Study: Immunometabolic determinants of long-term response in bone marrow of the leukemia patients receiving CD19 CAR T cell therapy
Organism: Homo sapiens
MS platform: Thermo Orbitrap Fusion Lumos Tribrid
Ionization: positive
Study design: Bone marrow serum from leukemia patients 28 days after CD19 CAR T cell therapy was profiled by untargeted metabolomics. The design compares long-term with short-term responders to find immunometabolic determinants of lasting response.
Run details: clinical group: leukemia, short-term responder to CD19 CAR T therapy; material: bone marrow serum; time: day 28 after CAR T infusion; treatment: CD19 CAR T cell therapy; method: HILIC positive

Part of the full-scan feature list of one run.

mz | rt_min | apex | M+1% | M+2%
504.307 | 5.35 | 2.0e5 | - | -
126.066 | 5.35 | 1.8e5 | - | -
125.107 | 5.35 | 1.7e6 | - | -
312.217 | 5.35 | 1.7e6 | 21 | -
506.360 | 5.35 | 1.2e6 | 36 | -
81.045 | 5.35 | 9.9e5 | - | -
129.102 | 5.35 | 6.3e5 | - | -
312.131 | 5.35 | 5.7e5 | - | -
130.065 | 5.35 | 3.9e5 | - | -
170.129 | 5.35 | 3.9e5 | - | -
118.086 | 5.35 | 3.6e5 | - | -
166.072 | 5.35 | 3.1e5 | - | -
182.165 | 5.35 | 2.8e5 | - | -
479.229 | 5.35 | 2.3e5 | - | -
663.453 | 5.35 | 1.8e5 | - | -
340.248 | 5.36 | 1.8e6 | 22 | -
158.154 | 5.36 | 1.5e6 | - | -
494.360 | 5.36 | 6.9e5 | 39 | -
210.160 | 5.36 | 4.5e5 | - | -
476.277 | 5.36 | 4.2e5 | - | -
500.276 | 5.36 | 3.9e5 | - | -
180.088 | 5.36 | 3.7e5 | - | -
444.380 | 5.36 | 2.2e5 | - | -
238.191 | 5.36 | 2.1e5 | - | -
222.113 | 5.36 | 1.9e5 | - | -
267.207 | 5.36 | 1.8e5 | - | -
187.098 | 5.37 | 3.9e5 | - | -
196.181 | 5.37 | 2.5e5 | - | -
208.133 | 5.37 | 2.0e5 | - | -
504.343 | 5.37 | 1.9e5 | - | -
316.238 | 5.37 | 1.8e5 | - | -
302.215 | 5.38 | 6.3e5 | - | -
619.481 | 5.38 | 3.4e5 | - | -
115.087 | 5.38 | 3.1e5 | - | -
106.086 | 5.39 | 2.7e5 | - | -
503.331 | 5.39 | 2.4e5 | - | -
583.255 | 5.40 | 3.5e5 | - | -
112.051 | 5.40 | 1.7e5 | - | -
550.386 | 5.41 | 1.4e6 | - | -
125.000 | 5.41 | 8.7e5 | - | -
172.087 | 5.41 | 3.6e5 | - | -
455.296 | 5.41 | 2.7e5 | - | -
181.029 | 5.41 | 2.4e5 | - | -
178.123 | 5.41 | 2.4e5 | - | -
98.984 | 5.42 | 1.1e6 | - | -
572.369 | 5.42 | 8.2e5 | - | -
534.296 | 5.42 | 2.6e5 | - | -
538.386 | 5.43 | 7.3e5 | - | -
548.369 | 5.44 | 1.7e6 | 34 | -
602.393 | 5.44 | 6.2e5 | - | -
338.150 | 5.44 | 5.6e5 | - | -
536.371 | 5.44 | 5.3e5 | - | -
311.205 | 5.44 | 4.1e5 | - | -
131.095 | 5.45 | 4.6e5 | - | -
580.408 | 5.46 | 2.0e6 | 43 | -
130.590 | 5.46 | 6.8e5 | - | -
130.087 | 5.48 | 1.4e6 | - | -
502.330 | 5.48 | 1.3e6 | - | -
130.084 | 5.48 | 1.1e6 | - | -
124.336 | 5.48 | 6.8e5 | - | -
339.289 | 5.52 | 1.2e6 | - | -
74.060 | 5.52 | 3.8e5 | - | -
129.102 | 5.53 | 5.7e5 | - | -
219.057 | 5.53 | 5.5e5 | - | -
210.160 | 5.53 | 4.8e5 | - | -
169.061 | 5.53 | 2.9e5 | - | -
220.133 | 5.53 | 2.6e5 | - | -
308.280 | 5.53 | 2.4e5 | - | -
217.105 | 5.53 | 2.0e5 | - | -
427.167 | 5.53 | 1.7e5 | - | -
490.290 | 5.53 | 9.9e5 | - | -
399.251 | 5.53 | 6.6e5 | - | -
226.180 | 5.53 | 2.2e5 | - | -
484.254 | 5.53 | 2.2e5 | - | -
313.274 | 5.54 | 8.2e5 | - | -
101.107 | 5.54 | 6.4e5 | - | -
202.180 | 5.54 | 5.7e5 | - | -
144.081 | 5.54 | 4.6e5 | - | -
298.115 | 5.54 | 4.4e5 | - | -
130.159 | 5.54 | 3.5e5 | - | -
202.217 | 5.54 | 3.1e5 | - | -
177.139 | 5.54 | 2.9e5 | - | -
335.279 | 5.54 | 2.6e5 | - | -
162.066 | 5.54 | 2.0e5 | - | -
97.040 | 5.54 | 2.0e5 | - | -
165.139 | 5.54 | 1.9e5 | - | -
141.066 | 5.54 | 1.8e5 | - | -
627.534 | 5.55 | 1.5e6 | 48 | -
528.307 | 5.55 | 1.5e6 | 25 | -
118.065 | 5.55 | 7.2e5 | - | -
242.223 | 5.55 | 5.3e5 | - | -
139.123 | 5.55 | 4.9e5 | - | -
292.155 | 5.55 | 4.2e5 | - | -
385.274 | 5.55 | 3.9e5 | - | -
412.306 | 5.55 | 3.4e5 | - | -
166.072 | 5.55 | 3.0e5 | - | -
279.093 | 5.55 | 3.0e5 | - | -
536.250 | 5.55 | 2.3e5 | - | -
356.168 | 5.55 | 1.8e5 | - | -
504.307 | 5.56 | 1.7e6 | 25 | -
